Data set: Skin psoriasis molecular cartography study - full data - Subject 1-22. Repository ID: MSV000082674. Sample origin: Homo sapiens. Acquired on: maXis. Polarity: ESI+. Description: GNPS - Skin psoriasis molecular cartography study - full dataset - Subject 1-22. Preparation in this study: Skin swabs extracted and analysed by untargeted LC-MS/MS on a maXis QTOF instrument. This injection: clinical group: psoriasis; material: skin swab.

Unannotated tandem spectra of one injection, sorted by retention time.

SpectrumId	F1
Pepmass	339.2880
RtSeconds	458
#Ion m/z	Int.
97.1057	724
191.1753	304
205.1892	754
210.0893	1000
211.0965	637
219.2138	666
283.8658	319
319.0898	478
337.1644	565
337.2312	739

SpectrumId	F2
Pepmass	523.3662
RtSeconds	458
#Ion m/z	Int.
109.1004	78
211.0874	103
223.1540	62
232.1299	64
313.2777	151
441.3525	197
442.3669	61
521.3543	123
521.3842	89
523.3597	1000

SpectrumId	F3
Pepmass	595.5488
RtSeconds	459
#Ion m/z	Int.
98.0627	110
121.1094	112
135.1302	112
170.0928	148
269.1148	131
293.0446	125
339.3080	110
559.3892	123
580.5547	146
595.5513	1000

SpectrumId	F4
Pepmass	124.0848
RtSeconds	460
#Ion m/z	Int.
83.0587	63
115.9054	37
124.0874	1000

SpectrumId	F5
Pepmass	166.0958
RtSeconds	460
#Ion m/z	Int.
124.0885	363
125.9176	14
166.0968	1000

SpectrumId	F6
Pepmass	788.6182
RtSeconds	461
#Ion m/z	Int.
99.0829	173
133.0893	211
177.1125	247
217.1399	209
269.2883	244
313.2205	171
405.2347	191
454.3370	178
483.3242	196
788.6070	1000

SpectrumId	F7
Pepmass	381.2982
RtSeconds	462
#Ion m/z	Int.
111.1164	83
135.1147	85
159.1188	77
280.0912	44
282.2409	67
321.0998	109
337.1599	77
379.1955	59
381.2930	1000

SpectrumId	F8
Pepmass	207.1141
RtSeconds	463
#Ion m/z	Int.
146.0531	335
150.0650	310
163.0803	355
165.1135	1000
166.1019	485

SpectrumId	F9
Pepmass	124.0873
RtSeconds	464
#Ion m/z	Int.
123.0580	16
123.0832	23
124.0370	168
124.0865	1000

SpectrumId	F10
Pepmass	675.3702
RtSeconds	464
#Ion m/z	Int.
151.0672	46
175.1311	55
227.1233	55
233.1730	47
243.1621	46
315.1505	56
555.4186	87
556.4246	79
673.4625	66
675.3709	1000

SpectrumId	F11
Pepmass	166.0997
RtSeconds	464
#Ion m/z	Int.
84.0470	144
124.0847	85
125.0869	112
151.0091	121
166.0974	1000

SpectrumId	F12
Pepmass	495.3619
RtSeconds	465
#Ion m/z	Int.
149.0968	45
153.0881	56
168.0360	82
281.0852	70
381.2797	123
423.2747	63
439.3169	41
439.3538	40
475.4198	62
495.3608	1000

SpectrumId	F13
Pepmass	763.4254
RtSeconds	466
#Ion m/z	Int.
97.0631	94
97.1017	95
137.0642	104
214.1133	107
234.1870	92
309.2784	104
599.4468	94
643.4882	151
761.4784	89
763.4185	1000

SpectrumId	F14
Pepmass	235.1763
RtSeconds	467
#Ion m/z	Int.
86.0928	96
87.0979	92
235.1761	1000

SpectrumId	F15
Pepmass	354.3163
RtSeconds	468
#Ion m/z	Int.
97.0500	43
99.0625	67
113.0805	49
117.0752	41
131.0871	80
313.2913	286
331.3025	755
332.3046	245
338.3087	46
354.3191	1000

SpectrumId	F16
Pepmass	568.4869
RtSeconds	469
#Ion m/z	Int.
89.0623	168
111.1180	168
125.0996	152
177.1102	172
193.0805	159
239.1266	175
327.1943	290
467.3405	175
551.4464	1000
552.4499	193

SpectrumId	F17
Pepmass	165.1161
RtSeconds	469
#Ion m/z	Int.
83.0597	142
107.0578	276
124.0841	676
149.0831	139
165.1146	1000

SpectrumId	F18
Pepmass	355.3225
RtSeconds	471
#Ion m/z	Int.
111.1151	74
117.0737	86
141.1285	69
295.2606	91
313.2871	193
314.2959	98
331.3005	1000
332.2981	258
333.3032	74
353.2835	105

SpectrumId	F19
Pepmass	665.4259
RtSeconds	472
#Ion m/z	Int.
167.0983	241
227.1262	189
234.0112	186
235.1406	175
249.1076	179
271.1502	192
310.3041	179
315.1938	251
505.3723	203
665.4191	1000

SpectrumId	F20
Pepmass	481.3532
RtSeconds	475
#Ion m/z	Int.
109.1014	197
123.0369	163
167.0968	183
181.0781	317
210.9922	191
224.0568	199
271.0761	188
461.3775	169
479.3535	183
481.3499	1000

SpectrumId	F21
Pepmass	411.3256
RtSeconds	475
#Ion m/z	Int.
111.0803	124
125.0545	93
181.0823	124
193.1571	1000
194.1613	335
199.1438	80
311.2155	89
311.3009	111
357.3045	91
409.2323	93

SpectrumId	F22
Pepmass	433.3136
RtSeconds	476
#Ion m/z	Int.
103.0488	933
177.1156	950
215.1433	650
233.1544	967
252.8794	783
258.9961	467
299.1522	333
389.9694	1000
411.2902	517
431.2495	367

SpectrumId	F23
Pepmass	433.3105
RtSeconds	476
#Ion m/z	Int.
103.0538	91
205.1017	67
215.1416	245
216.1509	101
217.1483	83
303.2873	73
311.1832	83
372.3370	101
396.2353	75
433.3075	1000

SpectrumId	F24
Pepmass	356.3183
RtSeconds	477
#Ion m/z	Int.
93.0373	99
95.0138	94
97.1036	144
147.0881	128
313.2925	273
331.3013	1000
332.3036	410
333.3052	133
349.3121	202
354.3199	636

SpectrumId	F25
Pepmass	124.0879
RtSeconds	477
#Ion m/z	Int.
123.0531	24
123.0930	23
124.0355	182
124.0872	1000

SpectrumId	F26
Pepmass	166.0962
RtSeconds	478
#Ion m/z	Int.
124.0868	335
166.0952	1000

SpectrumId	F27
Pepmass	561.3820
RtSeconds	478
#Ion m/z	Int.
107.0856	154
183.1767	154
233.1181	249
249.1134	226
307.1520	117
418.1869	146
443.3346	163
559.4136	194
559.5274	174
561.3745	1000

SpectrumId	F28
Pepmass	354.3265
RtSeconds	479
#Ion m/z	Int.
95.0154	78
117.0744	76
118.0810	67
131.0891	180
147.0854	73
313.2921	167
331.3024	1000
332.3065	516
333.3033	197
349.3122	201

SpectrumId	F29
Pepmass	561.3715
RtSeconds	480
#Ion m/z	Int.
169.0377	54
197.1542	57
233.1074	61
238.1154	59
249.1144	143
261.1105	61
409.3405	58
559.3958	63
559.5090	81
561.3751	1000

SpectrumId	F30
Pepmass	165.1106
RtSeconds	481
#Ion m/z	Int.
124.0836	148
125.0656	35
163.1664	128
165.1099	1000

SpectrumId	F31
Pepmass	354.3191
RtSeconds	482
#Ion m/z	Int.
95.0142	65
99.0646	88
117.0717	215
131.0895	49
147.0799	80
313.2917	252
331.3010	772
332.3080	190
349.3182	90
354.3185	1000

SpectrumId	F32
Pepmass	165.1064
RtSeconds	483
#Ion m/z	Int.
124.0865	1000
125.0732	391
137.0804	481
165.1079	827

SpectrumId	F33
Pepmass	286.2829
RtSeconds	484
#Ion m/z	Int.
89.0597	250
111.1242	257
135.1037	220
139.1060	187
163.1451	143
244.1040	246
286.2804	1000

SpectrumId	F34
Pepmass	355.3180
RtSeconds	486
#Ion m/z	Int.
87.0263	60
113.0763	60
126.0277	49
132.0935	46
147.0816	92
313.2910	186
331.3004	1000
332.3049	229
349.3253	55
355.3197	122

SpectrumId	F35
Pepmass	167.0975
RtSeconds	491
#Ion m/z	Int.
124.0877	1000
167.0994	394

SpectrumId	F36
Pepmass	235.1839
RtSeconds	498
#Ion m/z	Int.
86.0950	1000
216.8962	970

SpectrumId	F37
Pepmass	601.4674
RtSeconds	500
#Ion m/z	Int.
117.0883	116
124.0861	65
173.1534	102
213.1182	65
233.1749	71
235.1436	77
263.1618	67
311.2933	74
411.3614	91
601.4672	1000

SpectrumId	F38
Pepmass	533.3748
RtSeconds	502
#Ion m/z	Int.
143.1150	206
197.1101	147
251.0448	329
277.0348	171
281.2737	182
331.1861	143
341.3235	157
421.2634	147
467.3566	171
533.3791	1000

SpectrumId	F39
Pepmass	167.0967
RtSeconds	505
#Ion m/z	Int.
107.0583	165
124.0864	1000
125.0811	357
126.0628	335
150.0635	96
151.0140	224
152.0087	186

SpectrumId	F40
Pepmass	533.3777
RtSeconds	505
#Ion m/z	Int.
113.1302	108
163.0738	117
176.1361	100
278.2431	117
296.2661	127
343.1845	91
345.2921	108
408.7829	98
489.8151	165
533.3840	1000

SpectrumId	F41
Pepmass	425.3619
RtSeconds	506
#Ion m/z	Int.
95.0490	186
223.0911	153
324.3225	130
327.3828	75
329.2186	130
385.1827	104
405.3876	134
407.3434	130
423.2300	117
425.3645	1000

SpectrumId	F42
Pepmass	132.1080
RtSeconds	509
#Ion m/z	Int.
86.0958	1000
121.9654	916

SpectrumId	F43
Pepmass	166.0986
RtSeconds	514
#Ion m/z	Int.
124.0893	81
125.0894	29
126.0724	27
148.0820	24
151.0074	32
166.0981	1000

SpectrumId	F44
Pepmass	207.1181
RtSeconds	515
#Ion m/z	Int.
124.0885	141
148.0899	189
150.0699	88
165.0900	101
165.1127	605
166.0975	75
167.0828	61
190.0991	97
207.1220	1000

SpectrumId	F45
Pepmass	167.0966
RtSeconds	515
#Ion m/z	Int.
124.0859	1000
125.0748	304
126.0892	174
151.0114	118
165.1188	169
167.0998	563

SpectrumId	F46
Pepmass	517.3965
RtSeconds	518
#Ion m/z	Int.
166.0944	315
233.1172	1000
235.1457	326
278.0722	476
284.8130	348
331.1458	364
434.8736	305
515.2384	358
515.2697	342
515.4526	305

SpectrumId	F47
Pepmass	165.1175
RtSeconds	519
#Ion m/z	Int.
120.0797	137
124.0855	1000
126.9233	57
148.0859	96
165.1148	875

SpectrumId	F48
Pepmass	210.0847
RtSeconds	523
#Ion m/z	Int.
150.0589	120
151.0064	114
152.0056	302
152.0691	120
168.0756	1000
192.0799	157
194.0246	161
210.0835	407

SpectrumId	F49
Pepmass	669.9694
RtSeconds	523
#Ion m/z	Int.
99.0445	91
115.1120	308
117.0907	143
173.1539	325
175.1282	117
231.1947	137
233.1729	106
243.1765	166
667.4854	89
669.9639	1000

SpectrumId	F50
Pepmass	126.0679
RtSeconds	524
#Ion m/z	Int.
84.0620	52
85.0289	122
85.0430	107
126.0655	1000

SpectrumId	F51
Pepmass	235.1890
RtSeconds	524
#Ion m/z	Int.
86.0949	1000
118.0989	219
168.0392	274
218.0865	160

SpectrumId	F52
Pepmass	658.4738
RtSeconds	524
#Ion m/z	Int.
81.0315	166
115.0767	98
115.1102	367
117.0909	317
159.1377	89
173.1530	1000
174.1556	119
175.1332	103
231.1954	217
233.1738	209

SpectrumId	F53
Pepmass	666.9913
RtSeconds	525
#Ion m/z	Int.
115.1120	732
117.0916	160
173.1529	1000
214.1545	222
231.1949	234
233.1754	153
243.1770	337
272.1961	161
301.2177	168
666.9902	767

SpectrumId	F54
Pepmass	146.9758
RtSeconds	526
#Ion m/z	Int.
104.0462	396
105.9499	110
122.9640	198
123.9696	146
124.9684	201
125.9663	121
129.9993	137
130.0199	91
146.9787	1000

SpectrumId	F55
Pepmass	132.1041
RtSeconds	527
#Ion m/z	Int.
86.0970	391
116.0622	147
132.1017	1000

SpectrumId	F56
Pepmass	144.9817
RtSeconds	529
#Ion m/z	Int.
85.0387	78
104.0463	376
121.9671	1000
129.0285	45
131.9590	77
144.9785	538

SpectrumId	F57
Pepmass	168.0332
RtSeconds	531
#Ion m/z	Int.
85.0383	308
109.0729	36
150.0672	190
151.0092	967
152.0022	184
168.0367	1000

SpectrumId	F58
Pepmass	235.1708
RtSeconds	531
#Ion m/z	Int.
86.0967	1000
149.0288	226
190.0094	231
191.0918	538
193.1136	302

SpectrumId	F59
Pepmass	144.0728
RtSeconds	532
#Ion m/z	Int.
101.0679	393
102.0739	117
103.9539	90
121.9655	1000

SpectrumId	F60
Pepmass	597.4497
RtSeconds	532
#Ion m/z	Int.
101.0697	150
151.0748	152
171.1148	135
246.2387	137
271.2013	135
280.2136	150
343.2279	130
411.3621	1000
412.3622	320
565.4401	125

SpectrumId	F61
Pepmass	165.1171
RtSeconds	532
#Ion m/z	Int.
123.0543	72
124.0901	337
125.0820	53
137.1101	63
147.0917	96
148.0822	96
165.1140	1000

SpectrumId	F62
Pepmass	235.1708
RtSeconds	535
#Ion m/z	Int.
86.0943	1000
168.0441	419
175.0786	449
191.0115	463

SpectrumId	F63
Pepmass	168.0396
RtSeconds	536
#Ion m/z	Int.
107.0872	744
121.0835	711
125.0797	411
151.0123	1000
152.0058	400
168.0380	622

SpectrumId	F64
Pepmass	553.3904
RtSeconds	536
#Ion m/z	Int.
135.1151	125
196.1427	121
299.3113	152
313.1848	271
314.1840	135
371.1049	131
466.3700	154
534.5023	111
550.6293	127
553.3926	1000

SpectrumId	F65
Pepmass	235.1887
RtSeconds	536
#Ion m/z	Int.
86.0941	1000

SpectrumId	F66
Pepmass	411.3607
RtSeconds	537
#Ion m/z	Int.
123.0967	106
149.1359	139
158.1016	84
163.1532	122
211.1483	86
234.0199	89
253.1895	99
307.1531	69
351.1076	89
411.3571	1000

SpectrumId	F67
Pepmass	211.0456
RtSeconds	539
#Ion m/z	Int.
106.0602	167
151.1089	129
152.0082	222
153.0056	89
168.0750	1000
169.0773	299
195.0017	131

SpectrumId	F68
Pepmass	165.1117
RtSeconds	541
#Ion m/z	Int.
120.0767	77
124.0849	729
125.0662	109
148.0880	218
165.1124	1000

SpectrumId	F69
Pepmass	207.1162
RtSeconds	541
#Ion m/z	Int.
124.0872	319
148.0787	161
164.0795	146
165.0688	217
165.1125	1000
166.1201	157
174.0566	79

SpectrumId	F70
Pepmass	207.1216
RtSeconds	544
#Ion m/z	Int.
84.0420	123
124.0817	85
148.0880	112
164.1116	123
165.1166	312
166.1134	154
189.0820	99
207.1237	1000

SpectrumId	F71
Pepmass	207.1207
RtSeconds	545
#Ion m/z	Int.
137.0893	115
146.0510	198
146.0973	267
150.0988	292
164.0912	229
165.1148	1000
166.1025	719
192.1029	132

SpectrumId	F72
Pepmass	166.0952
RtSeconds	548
#Ion m/z	Int.
95.0620	31
106.0667	35
124.0863	123
125.0911	44
125.1091	52
150.0130	28
166.0978	1000

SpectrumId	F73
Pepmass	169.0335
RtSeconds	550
#Ion m/z	Int.
107.9695	210
127.0535	223
151.0135	201
152.0085	445
169.0306	1000

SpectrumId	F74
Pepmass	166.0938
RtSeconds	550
#Ion m/z	Int.
84.0417	23
85.0441	21
124.0893	91
125.0813	23
138.0966	26
148.0905	29
150.0648	42
166.0963	1000

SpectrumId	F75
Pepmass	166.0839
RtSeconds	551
#Ion m/z	Int.
121.0856	200
124.0875	1000
125.0700	181
125.0872	203
148.0821	218

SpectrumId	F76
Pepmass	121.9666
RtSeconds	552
#Ion m/z	Int.
121.0767	516
121.9685	1000
122.0561	381
122.0797	405
122.0996	873

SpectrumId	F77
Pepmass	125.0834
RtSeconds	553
#Ion m/z	Int.
85.0367	820
108.0620	1000

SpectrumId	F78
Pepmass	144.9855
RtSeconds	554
#Ion m/z	Int.
86.0433	61
103.0476	46
104.0461	254
121.9663	968
123.9628	113
129.0248	54
131.9547	54
144.9823	1000

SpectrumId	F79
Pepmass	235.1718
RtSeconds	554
#Ion m/z	Int.
86.0963	1000
87.0964	508
191.0126	303
219.1142	360

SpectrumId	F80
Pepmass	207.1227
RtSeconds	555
#Ion m/z	Int.
124.0834	135
136.9541	176
148.0951	111
150.0695	80
165.1139	494
207.1216	1000

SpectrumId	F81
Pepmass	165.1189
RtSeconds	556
#Ion m/z	Int.
124.0866	1000
125.0678	135

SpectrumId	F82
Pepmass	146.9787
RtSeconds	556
#Ion m/z	Int.
103.0456	164
104.0438	143
123.9636	1000
124.9679	43
129.0704	250
133.9654	86
146.9793	539

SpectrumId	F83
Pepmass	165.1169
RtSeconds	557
#Ion m/z	Int.
81.0472	231
124.0904	1000

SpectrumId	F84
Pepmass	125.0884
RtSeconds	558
#Ion m/z	Int.
123.9972	7
124.0868	1000
124.1229	8
125.0866	216
125.1123	20

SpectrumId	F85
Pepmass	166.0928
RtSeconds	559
#Ion m/z	Int.
110.0660	158
122.0917	136
124.0355	145
124.0876	1000
125.0731	182
126.0760	176

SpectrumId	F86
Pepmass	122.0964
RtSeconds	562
#Ion m/z	Int.
121.1021	298
121.9625	376
122.0641	1000

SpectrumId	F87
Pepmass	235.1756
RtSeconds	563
#Ion m/z	Int.
86.0943	1000
87.9846	939
147.0128	449
176.0482	500
191.0085	388
211.1086	571
225.0053	530

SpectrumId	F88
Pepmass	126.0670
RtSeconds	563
#Ion m/z	Int.
125.0904	583
126.0268	50
126.0676	1000
126.0984	157

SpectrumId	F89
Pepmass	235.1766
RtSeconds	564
#Ion m/z	Int.
86.0896	513
87.9781	504
168.0383	1000
169.0316	297
190.0211	459
191.0162	811
220.0844	432
232.7681	144

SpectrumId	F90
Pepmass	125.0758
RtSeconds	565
#Ion m/z	Int.
83.0593	1000

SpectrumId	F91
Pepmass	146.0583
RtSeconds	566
#Ion m/z	Int.
103.9553	177
104.0457	570
121.9649	1000
122.9620	86
123.9641	420
130.0217	175
132.9660	166
133.9685	148

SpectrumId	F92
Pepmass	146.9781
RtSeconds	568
#Ion m/z	Int.
87.0202	103
87.9768	84
103.0518	126
104.0473	252
105.9492	100
122.9701	99
123.9644	1000
130.0251	86
146.9803	905

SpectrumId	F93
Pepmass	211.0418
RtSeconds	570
#Ion m/z	Int.
82.0276	215
126.0198	153
152.0081	545
168.0848	364
186.9948	145
211.0392	1000

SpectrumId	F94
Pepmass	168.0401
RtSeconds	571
#Ion m/z	Int.
83.0629	244
126.0702	237
150.0607	143
151.0143	248
152.0114	1000

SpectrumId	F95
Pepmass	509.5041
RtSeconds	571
#Ion m/z	Int.
168.0363	194
272.2721	249
281.2861	173
282.2784	505
324.9671	152
340.9749	183
341.0763	159
379.1466	173
423.1726	131
509.5098	1000

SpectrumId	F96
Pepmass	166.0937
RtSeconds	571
#Ion m/z	Int.
84.0453	88
115.9630	51
124.0878	177
125.0868	73
125.1053	79
148.0865	199
166.0965	1000

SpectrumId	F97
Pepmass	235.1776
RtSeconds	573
#Ion m/z	Int.
80.9478	146
86.0956	333
124.0405	160
190.0195	242
192.8981	146
193.1166	116
235.1797	1000

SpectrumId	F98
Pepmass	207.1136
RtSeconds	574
#Ion m/z	Int.
124.0850	183
148.0825	375
150.0673	458
165.0466	167
165.1125	1000
166.0953	135
167.0789	227

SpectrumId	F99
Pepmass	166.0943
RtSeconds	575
#Ion m/z	Int.
80.9485	54
83.0582	14
110.0943	33
124.0855	107
148.0857	15
151.0078	21
166.0971	1000

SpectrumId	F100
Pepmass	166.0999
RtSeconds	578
#Ion m/z	Int.
82.0275	57
121.0732	54
124.0868	193
125.0702	44
151.0164	52
166.0986	1000

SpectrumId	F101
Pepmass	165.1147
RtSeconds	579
#Ion m/z	Int.
124.0852	1000
147.0868	233

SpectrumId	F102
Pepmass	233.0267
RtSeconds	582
#Ion m/z	Int.
147.0116	528
149.0692	611
181.9807	514
190.8991	1000
231.1301	694
233.0258	639

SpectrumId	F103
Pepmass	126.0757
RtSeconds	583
#Ion m/z	Int.
84.0763	408
124.0851	1000

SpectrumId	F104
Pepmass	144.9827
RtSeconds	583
#Ion m/z	Int.
87.9780	67
103.9546	202
104.0455	127
121.9653	823
123.0760	21
131.9585	178
144.9812	1000

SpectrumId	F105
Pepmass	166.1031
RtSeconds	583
#Ion m/z	Int.
83.0618	637
124.0877	1000
148.0822	508
149.0894	363

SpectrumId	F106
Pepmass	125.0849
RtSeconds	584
#Ion m/z	Int.
124.0474	32
124.0870	1000
125.0844	302

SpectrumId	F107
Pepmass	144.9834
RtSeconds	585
#Ion m/z	Int.
85.0351	64
103.0680	61
103.9510	50
104.0471	166
121.9660	1000
122.9643	57
131.9614	45
135.9898	28

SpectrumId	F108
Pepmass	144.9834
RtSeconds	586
#Ion m/z	Int.
85.0351	69
104.0449	191
121.9650	930
122.0337	16
127.9749	38
131.9637	38
144.9810	1000

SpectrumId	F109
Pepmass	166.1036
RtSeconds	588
#Ion m/z	Int.
97.0751	616
124.0859	1000

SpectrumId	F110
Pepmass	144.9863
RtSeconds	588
#Ion m/z	Int.
87.0137	67
103.9517	90
121.9655	986
122.9692	27
131.9591	113
144.9823	1000

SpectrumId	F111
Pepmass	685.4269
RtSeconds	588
#Ion m/z	Int.
173.1158	490
190.8991	990
207.0591	440
233.1764	1000
355.1986	580
377.2235	580
557.4891	420
583.4020	810
642.0120	440
683.5291	390

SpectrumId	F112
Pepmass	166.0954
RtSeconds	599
#Ion m/z	Int.
124.0926	142
125.0690	90
166.0979	1000
